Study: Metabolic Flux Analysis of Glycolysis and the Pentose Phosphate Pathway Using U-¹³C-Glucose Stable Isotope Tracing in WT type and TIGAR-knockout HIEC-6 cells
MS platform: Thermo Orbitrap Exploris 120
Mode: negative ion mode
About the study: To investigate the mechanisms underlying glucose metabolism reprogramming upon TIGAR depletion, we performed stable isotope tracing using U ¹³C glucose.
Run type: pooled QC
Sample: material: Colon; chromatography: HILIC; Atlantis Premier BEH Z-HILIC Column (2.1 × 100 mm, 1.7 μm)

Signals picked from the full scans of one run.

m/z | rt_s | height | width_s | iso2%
246.0417 | 263 | 4.1e6 | 6 | 5
118.0510 | 263 | 4.0e6 | 2 | -
234.9758 | 266 | 2.5e6 | 14 | -
116.9286 | 266 | 2.0e6 | 2 | -
74.0247 | 267 | 2.2e6 | 1 | -
145.0618 | 268 | 5.5e6 | 1 | -
118.0510 | 268 | 4.7e6 | 2 | -
116.9286 | 268 | 4.7e6 | 3 | -
156.0278 | 268 | 3.2e6 | 2 | -
154.9474 | 268 | 2.5e6 | 2 | -
194.9058 | 268 | 2.2e6 | 3 | -
171.0387 | 268 | 2.1e6 | 2 | -
127.0513 | 269 | 9.9e6 | 1 | -
242.0758 | 269 | 6.1e6 | 1 | 1
74.0247 | 269 | 1.6e7 | 1 | -
230.0394 | 269 | 1.2e7 | 2 | 1
286.1021 | 269 | 6.0e6 | 1 | -
245.0432 | 269 | 4.1e6 | 2 | -
167.0438 | 269 | 2.2e6 | 4 | -
227.0649 | 270 | 5.5e6 | 6 | -
145.0619 | 271 | 2.1e8 | 3 | -
313.1130 | 271 | 9.0e7 | 4 | 1
127.0513 | 271 | 4.5e7 | 3 | 1
128.0353 | 271 | 1.2e7 | 3 | -
146.0652 | 271 | 1.1e7 | 3 | -
109.0408 | 271 | 7.2e6 | 3 | -
481.1640 | 271 | 4.2e6 | 2 | -
649.2151 | 271 | 2.3e6 | 2 | 4
202.0788 | 271 | 2.1e6 | 4 | -
158.9391 | 271 | 2.1e6 | 2 | -
116.9286 | 272 | 4.6e6 | 4 | -
118.0510 | 272 | 1.8e6 | 1 | -
167.0438 | 273 | 1.8e6 | 2 | -
116.9286 | 273 | 7.0e6 | 1 | -
109.0408 | 274 | 1.9e6 | 2 | -
194.9058 | 274 | 4.9e6 | 3 | -
141.0170 | 275 | 1.6e7 | 2 | -
116.9286 | 275 | 9.6e6 | 3 | -
158.9391 | 275 | 2.2e6 | 5 | 54
286.1021 | 276 | 1.8e6 | 3 | -
402.1647 | 277 | 2.0e6 | 2 | 3
242.0799 | 277 | 6.3e7 | 3 | 1
316.1167 | 277 | 2.1e7 | 3 | 2
118.0510 | 277 | 5.1e6 | 3 | -
154.0622 | 277 | 2.9e6 | 4 | -
195.0510 | 277 | 2.2e6 | 2 | -
398.1197 | 277 | 2.1e6 | 3 | 3
74.0247 | 278 | 4.7e6 | 3 | -
378.1518 | 278 | 3.0e6 | 3 | 2
104.0353 | 278 | 1.5e7 | 1 | -
131.0462 | 278 | 2.2e6 | 2 | -
74.0247 | 278 | 8.3e6 | 1 | -
272.0864 | 278 | 4.3e6 | 3 | 2
258.0707 | 279 | 2.5e6 | 3 | -
154.0622 | 279 | 1.9e6 | 2 | -
104.0353 | 280 | 3.5e7 | 1 | 1
231.0598 | 280 | 3.5e7 | 3 | 1
104.0354 | 280 | 3.3e7 | 1 | 1
74.0247 | 280 | 1.1e7 | 2 | -
104.0353 | 280 | 3.6e7 | 2 | -
189.0129 | 280 | 4.4e6 | 2 | -
74.0247 | 281 | 1.2e7 | 3 | -
194.9058 | 281 | 4.1e6 | 2 | -
186.0384 | 281 | 2.1e6 | 5 | -
116.9286 | 282 | 6.3e6 | 1 | -
141.0169 | 282 | 9.4e6 | 4 | -
116.9286 | 282 | 7.4e6 | 4 | -
194.9058 | 282 | 5.4e6 | 3 | -
179.0561 | 284 | 4.7e6 | 2 | 2
343.1235 | 284 | 2.5e6 | 3 | -
301.0766 | 285 | 4.6e6 | 4 | -
216.0989 | 285 | 2.1e8 | 3 | 1
198.0884 | 285 | 2.3e7 | 3 | 1
154.0986 | 285 | 4.6e6 | 3 | -
172.1092 | 285 | 3.1e6 | 3 | -
298.1021 | 285 | 3.2e6 | 4 | -
202.0788 | 285 | 1.9e6 | 2 | -
455.1872 | 286 | 1.5e7 | 3 | -
316.0242 | 286 | 7.6e6 | 3 | 3
217.0964 | 286 | 2.4e6 | 3 | -
489.1249 | 286 | 2.2e6 | 2 | 35
378.1517 | 286 | 2.4e7 | 2 | 2
158.9391 | 286 | 2.1e6 | 7 | -
460.1549 | 286 | 1.9e6 | 3 | -
116.9286 | 287 | 6.1e6 | 1 | -
141.0169 | 287 | 7.6e6 | 2 | -
141.0169 | 288 | 8.4e6 | 2 | -
116.9286 | 290 | 1.0e7 | 5 | -
194.9058 | 291 | 1.1e7 | 5 | -
116.9286 | 292 | 8.9e6 | 1 | -
141.0169 | 292 | 7.9e6 | 3 | -
194.9058 | 293 | 1.2e7 | 2 | -
195.9058 | 293 | 2.0e6 | 13 | -
116.9286 | 294 | 8.7e6 | 2 | -
299.0262 | 303 | 2.5e6 | 2 | 2
214.0486 | 303 | 5.2e7 | 2 | 1
451.0864 | 303 | 3.0e6 | 2 | 2
215.0519 | 303 | 2.9e6 | 2 | 1
313.9739 | 303 | 1.9e6 | 2 | -
141.0169 | 306 | 5.3e6 | 1 | -
141.0169 | 307 | 5.4e6 | 3 | -
116.9286 | 309 | 8.8e6 | 4 | -
116.9286 | 312 | 8.3e6 | 5 | -
234.9758 | 313 | 2.5e6 | 39 | -
194.9058 | 314 | 1.3e7 | 15 | 3
195.9058 | 314 | 2.3e6 | 12 | -
116.9286 | 315 | 7.8e6 | 1 | -
141.0169 | 316 | 4.3e6 | 3 | -
116.9286 | 316 | 7.0e6 | 1 | -
116.9286 | 317 | 8.0e6 | 3 | -
540.0539 | 318 | 7.7e6 | 3 | 4
146.0457 | 318 | 6.4e6 | 1 | -
662.1019 | 318 | 3.7e6 | 3 | 5
102.0560 | 319 | 2.9e6 | 1 | -
231.0986 | 319 | 1.9e6 | 2 | -
128.0353 | 320 | 4.6e7 | 1 | 1
165.9602 | 320 | 7.9e6 | 2 | 3
139.9809 | 320 | 2.1e6 | 3 | -
146.0459 | 320 | 1.9e8 | 2 | 1
102.0560 | 320 | 2.9e7 | 2 | -
100.9336 | 320 | 1.6e7 | 3 | -
337.0630 | 320 | 5.2e6 | 3 | -
349.0187 | 320 | 2.0e6 | 2 | 37
99.9258 | 320 | 1.8e6 | 3 | -
183.9707 | 320 | 3.0e7 | 3 | 3
315.0810 | 320 | 1.3e7 | 3 | 2
245.9711 | 320 | 1.1e7 | 3 | 2
273.0381 | 320 | 6.7e6 | 2 | -
227.9606 | 320 | 4.0e6 | 3 | -
359.0448 | 320 | 3.4e6 | 3 | -
184.9709 | 320 | 3.2e6 | 3 | -
168.0278 | 320 | 2.8e6 | 5 | -
115.9207 | 320 | 2.7e6 | 3 | -
350.0165 | 320 | 2.0e6 | 3 | -
218.0670 | 321 | 3.5e6 | 2 | -
202.0788 | 321 | 1.9e6 | 3 | -
102.9493 | 321 | 1.8e6 | 3 | -
132.0302 | 321 | 2.0e6 | 1 | -
147.0496 | 321 | 2.6e6 | 2 | -
132.0303 | 322 | 3.9e6 | 2 | -
116.9286 | 322 | 6.4e6 | 3 | -
136.8917 | 322 | 2.3e6 | 2 | -
141.0169 | 324 | 2.9e6 | 2 | -
116.9286 | 324 | 9.1e6 | 4 | -
195.9058 | 324 | 2.8e6 | 3 | -
194.9058 | 324 | 1.7e7 | 4 | 2
141.0169 | 326 | 3.2e6 | 3 | -
195.9058 | 327 | 2.8e6 | 7 | -
235.9737 | 329 | 3.5e6 | 7 | -
141.0169 | 329 | 3.3e6 | 4 | -
116.9286 | 329 | 9.1e6 | 6 | -
174.0408 | 331 | 5.1e6 | 2 | 1
117.0193 | 331 | 2.4e6 | 1 | -
141.0169 | 332 | 2.8e6 | 2 | -
73.0295 | 333 | 3.9e6 | 1 | -
117.0193 | 333 | 7.5e6 | 1 | -
116.9286 | 333 | 7.8e6 | 2 | -
216.8538 | 334 | 4.9e6 | 1 | -
196.8948 | 334 | 6.4e6 | 1 | -
96.9696 | 334 | 4.9e6 | 1 | -
192.8999 | 334 | 2.1e6 | 1 | -
179.8921 | 334 | 2.1e6 | 1 | -
606.0742 | 334 | 9.7e7 | 2 | 5
628.0562 | 334 | 6.9e6 | 2 | 4
705.9996 | 334 | 2.4e6 | 1 | 9
268.9160 | 334 | 3.4e7 | 2 | -
196.8949 | 334 | 9.3e6 | 1 | -
216.8538 | 334 | 5.3e6 | 1 | -
180.8999 | 334 | 5.0e6 | 2 | -
168.9909 | 334 | 4.0e6 | 2 | -
269.9159 | 334 | 3.5e6 | 2 | -
346.8933 | 334 | 3.2e6 | 2 | 5
179.8921 | 334 | 3.0e6 | 1 | -
338.9887 | 334 | 2.9e6 | 2 | -
78.9590 | 334 | 2.2e6 | 2 | -
134.8947 | 335 | 4.3e6 | 17 | -
235.9737 | 335 | 3.5e6 | 4 | -
141.0169 | 335 | 2.0e6 | 2 | -
194.9058 | 336 | 1.8e7 | 5 | -
116.9286 | 336 | 8.6e6 | 1 | -
195.9058 | 336 | 2.9e6 | 5 | -
141.0169 | 337 | 2.8e6 | 5 | -
116.9286 | 339 | 9.1e6 | 1 | -
235.9737 | 339 | 3.5e6 | 4 | -
234.9758 | 339 | 2.4e6 | 18 | -
116.9286 | 339 | 8.5e6 | 4 | -
272.8832 | 339 | 3.1e6 | 5 | -
333.0593 | 340 | 3.6e6 | 2 | -
196.8948 | 340 | 8.7e7 | 1 | -
178.8843 | 340 | 1.1e7 | 1 | -
198.8932 | 340 | 2.7e6 | 3 | -
96.9696 | 340 | 1.6e8 | 1 | -
78.9590 | 340 | 8.6e7 | 1 | -
198.9178 | 340 | 2.8e6 | 1 | -
176.9359 | 340 | 1.4e8 | 1 | -
216.9284 | 340 | 5.0e6 | 1 | -
512.8229 | 341 | 5.2e6 | 6 | -
447.8179 | 341 | 2.1e6 | 7 | -
390.9003 | 341 | 1.9e6 | 6 | -
96.9696 | 341 | 2.4e8 | 2 | -
78.9590 | 341 | 1.3e8 | 2 | 1
158.9254 | 341 | 3.0e7 | 4 | -
292.9235 | 341 | 4.5e6 | 7 | -
96.9696 | 341 | 2.4e8 | 1 | 1
194.9465 | 341 | 5.5e7 | 5 | 2
414.8460 | 341 | 2.4e7 | 5 | 4
198.9179 | 341 | 3.7e6 | 2 | -
202.0788 | 341 | 3.4e6 | 5 | -
178.9402 | 341 | 2.5e6 | 4 | -
316.8691 | 341 | 2.4e6 | 5 | -
436.8279 | 341 | 2.1e6 | 5 | -
78.9591 | 342 | 1.2e8 | 1 | 1
196.8948 | 342 | 6.0e7 | 1 | -
203.0866 | 342 | 1.8e6 | 6 | -
314.9054 | 342 | 4.8e6 | 7 | -
176.9393 | 342 | 2.1e6 | 2 | -
334.8797 | 343 | 3.4e6 | 5 | -
278.9497 | 343 | 3.7e6 | 6 | -
236.9027 | 343 | 3.1e6 | 3 | -
196.8948 | 345 | 9.7e7 | 5 | 3
194.9005 | 345 | 5.0e6 | 7 | -
197.8950 | 345 | 1.1e7 | 13 | 2
613.1400 | 345 | 2.3e6 | 2 | 7
78.9590 | 346 | 4.7e7 | 3 | -
96.9696 | 346 | 5.1e7 | 3 | -
178.8843 | 346 | 1.2e7 | 12 | -
96.9696 | 347 | 3.9e7 | 1 | -
402.9950 | 347 | 7.8e6 | 2 | 3
158.9254 | 348 | 2.1e6 | 3 | -
563.0322 | 348 | 1.8e6 | 2 | -
565.0478 | 348 | 5.7e7 | 2 | 4
685.0067 | 348 | 2.3e6 | 2 | -
426.0222 | 349 | 3.2e6 | 5 | -
259.0225 | 350 | 2.6e6 | 2 | -
358.9477 | 350 | 3.3e6 | 2 | 4
338.9887 | 350 | 2.7e6 | 9 | -
78.9590 | 351 | 1.1e7 | 4 | -
296.8202 | 351 | 1.1e7 | 7 | 2
274.8723 | 352 | 2.4e6 | 9 | -
256.0133 | 353 | 6.0e6 | 2 | 4
216.8538 | 353 | 8.5e6 | 5 | -
194.9006 | 353 | 1.9e6 | 2 | -
85.0295 | 354 | 3.8e6 | 1 | -
96.9696 | 355 | 5.7e6 | 1 | -
78.9590 | 355 | 4.0e6 | 2 | -
173.0092 | 355 | 2.6e6 | 2 | -
129.0194 | 355 | 5.3e6 | 2 | -
85.0295 | 355 | 4.7e6 | 1 | -
116.9286 | 356 | 5.3e6 | 6 | -
96.9697 | 356 | 5.1e6 | 2 | -
78.9590 | 357 | 3.6e6 | 3 | -
294.8311 | 358 | 3.4e6 | 11 | 7
116.9286 | 358 | 6.5e6 | 3 | -
96.9696 | 358 | 4.1e6 | 2 | -
216.8538 | 359 | 9.7e6 | 5 | -
217.8539 | 359 | 2.3e6 | 9 | -
268.9160 | 359 | 4.5e6 | 2 | 3
78.9591 | 359 | 3.2e6 | 2 | -
216.8538 | 360 | 9.8e6 | 2 | -
217.8539 | 360 | 2.3e6 | 2 | -
116.9286 | 360 | 7.5e6 | 2 | -
272.8832 | 361 | 3.9e6 | 8 | -
116.9286 | 361 | 8.4e6 | 1 | -
234.9758 | 361 | 1.9e6 | 32 | -
96.9696 | 362 | 3.1e6 | 2 | -
168.0431 | 362 | 1.8e6 | 2 | -
168.0431 | 363 | 2.0e6 | 2 | -
78.9591 | 364 | 2.5e6 | 1 | -
116.9286 | 365 | 9.9e6 | 5 | -
96.9696 | 366 | 2.7e6 | 1 | -
78.9590 | 366 | 2.2e6 | 2 | -
195.9058 | 366 | 3.7e6 | 11 | -
96.9696 | 366 | 2.6e6 | 2 | -
194.9058 | 366 | 2.3e7 | 11 | 2
216.8538 | 367 | 1.3e7 | 2 | -
96.9600 | 367 | 1.3e7 | 2 | -
196.8948 | 367 | 7.6e6 | 2 | -
194.9274 | 368 | 1.7e7 | 1 | -
196.8854 | 368 | 1.3e7 | 1 | -
179.8826 | 368 | 7.6e6 | 1 | -
96.9601 | 368 | 6.4e7 | 1 | 4
259.8394 | 368 | 2.2e7 | 2 | -
134.8947 | 368 | 3.7e6 | 18 | -
260.8395 | 368 | 2.8e6 | 2 | 11
513.0967 | 368 | 1.8e6 | 3 | 8
216.9094 | 369 | 1.9e6 | 2 | -
116.9285 | 369 | 7.8e6 | 2 | -
96.9601 | 369 | 5.2e7 | 1 | -
294.8311 | 369 | 6.6e6 | 4 | 7
296.8202 | 369 | 2.5e6 | 3 | -
216.8538 | 370 | 1.5e7 | 2 | -
217.8539 | 370 | 3.3e6 | 5 | 2
274.8722 | 370 | 1.8e6 | 2 | -
194.9058 | 372 | 2.5e7 | 7 | -
116.9286 | 372 | 1.0e7 | 5 | -
195.9058 | 372 | 4.3e6 | 6 | -
272.8832 | 372 | 4.0e6 | 6 | -
116.9286 | 375 | 9.3e6 | 2 | -
216.8538 | 375 | 1.0e7 | 3 | -
196.8948 | 376 | 1.3e7 | 2 | -
561.9082 | 376 | 3.5e6 | 6 | -
505.9884 | 377 | 5.0e7 | 3 | 3
562.9060 | 377 | 7.6e6 | 6 | 4
235.9737 | 377 | 3.4e6 | 44 | -
78.9590 | 377 | 2.7e6 | 5 | -
527.9705 | 377 | 2.5e6 | 5 | -
426.0222 | 377 | 3.4e6 | 4 | -
425.0807 | 378 | 3.3e6 | 5 | 9
274.8722 | 378 | 2.7e6 | 6 | -
195.9058 | 378 | 2.3e6 | 2 | -
338.0665 | 379 | 4.0e6 | 2 | 4
116.9286 | 380 | 6.2e6 | 4 | -
116.9285 | 381 | 7.0e6 | 2 | -
216.8538 | 381 | 1.0e7 | 5 | -
116.9286 | 382 | 8.3e6 | 3 | -
216.8538 | 382 | 9.8e6 | 5 | -
217.8539 | 382 | 2.3e6 | 5 | -
294.8311 | 382 | 2.1e6 | 8 | 8
116.9285 | 382 | 8.9e6 | 1 | -
354.0612 | 384 | 5.3e6 | 3 | 5
116.9286 | 385 | 9.8e6 | 2 | -
272.8832 | 385 | 3.5e6 | 17 | -
116.9286 | 387 | 1.0e7 | 3 | -
116.9286 | 389 | 1.1e7 | 2 | -
116.9285 | 391 | 1.0e7 | 1 | -
195.9058 | 391 | 3.9e6 | 17 | -
116.9286 | 391 | 1.0e7 | 1 | -
235.9737 | 391 | 2.4e6 | 12 | -
116.9285 | 392 | 1.1e7 | 1 | -
116.9286 | 393 | 9.2e6 | 3 | -
196.8949 | 397 | 3.3e6 | 4 | -
304.0609 | 397 | 3.3e6 | 4 | -
482.9613 | 397 | 6.5e6 | 5 | -
711.0699 | 397 | 3.4e6 | 4 | 11
333.0286 | 397 | 3.1e6 | 4 | -
611.1445 | 398 | 5.8e7 | 4 | 7
305.0687 | 398 | 1.3e7 | 4 | -
667.0644 | 398 | 7.8e6 | 5 | 50
272.0888 | 398 | 2.4e6 | 4 | -
633.1265 | 398 | 3.7e6 | 6 | 8
196.8949 | 399 | 3.1e6 | 2 | -
116.9286 | 400 | 5.7e6 | 3 | -
216.8538 | 400 | 5.1e6 | 10 | -
116.9286 | 401 | 9.0e6 | 1 | -
116.9286 | 402 | 9.2e6 | 1 | -
116.9286 | 403 | 9.2e6 | 1 | -
194.9058 | 404 | 2.4e7 | 9 | -
235.9736 | 405 | 2.2e6 | 4 | -
116.9286 | 405 | 1.1e7 | 3 | -
579.0271 | 406 | 2.3e6 | 4 | 6
116.9285 | 407 | 1.1e7 | 1 | -
116.9286 | 409 | 1.0e7 | 2 | -
131.0826 | 410 | 1.8e6 | 7 | -
173.1044 | 410 | 4.4e6 | 7 | -
116.9286 | 411 | 9.5e6 | 1 | -
235.9737 | 414 | 2.4e6 | 11 | -
116.9286 | 415 | 1.1e7 | 1 | -
116.9286 | 416 | 1.1e7 | 2 | -
116.9286 | 417 | 1.1e7 | 1 | -
116.9285 | 418 | 1.1e7 | 1 | -
116.9286 | 418 | 1.0e7 | 1 | -
116.9286 | 419 | 1.1e7 | 1 | -
234.9758 | 420 | 1.8e6 | 110 | -
235.9737 | 421 | 2.5e6 | 16 | -
116.9286 | 421 | 1.1e7 | 7 | -
145.0983 | 425 | 3.5e6 | 2 | -
145.0983 | 426 | 4.8e6 | 1 | -
195.9058 | 427 | 4.1e6 | 35 | -
145.0983 | 427 | 5.6e6 | 1 | 1
116.9286 | 427 | 9.4e6 | 1 | -
194.9058 | 429 | 2.5e7 | 23 | -
116.9286 | 433 | 1.1e7 | 2 | -
116.9285 | 435 | 1.1e7 | 2 | -
194.9058 | 435 | 2.4e7 | 19 | -
195.9058 | 435 | 4.0e6 | 37 | -
235.9737 | 435 | 2.2e6 | 72 | -
116.9286 | 437 | 1.1e7 | 4 | -
116.9286 | 441 | 1.2e7 | 3 | -
116.9286 | 442 | 1.1e7 | 4 | -
116.9286 | 446 | 1.1e7 | 3 | -
116.9286 | 448 | 1.0e7 | 1 | -
116.9286 | 452 | 1.1e7 | 4 | -
116.9286 | 453 | 9.6e6 | 1 | -
194.9058 | 455 | 1.7e7 | 30 | -
116.9286 | 456 | 1.0e7 | 2 | -
116.9285 | 457 | 9.9e6 | 2 | -
116.9286 | 458 | 1.0e7 | 1 | -
116.9286 | 462 | 1.0e7 | 3 | -
116.9286 | 463 | 1.0e7 | 6 | -
116.9286 | 469 | 9.6e6 | 2 | -
116.9285 | 470 | 9.2e6 | 1 | -
116.9286 | 471 | 9.4e6 | 2 | -
116.9286 | 474 | 9.0e6 | 2 | -
116.9286 | 477 | 9.7e6 | 4 | -
116.9286 | 479 | 9.1e6 | 1 | -
116.9286 | 483 | 8.7e6 | 1 | -
194.9058 | 485 | 1.1e7 | 38 | -
116.9286 | 485 | 9.3e6 | 3 | -
116.9286 | 488 | 8.3e6 | 1 | -
116.9286 | 489 | 8.9e6 | 4 | -
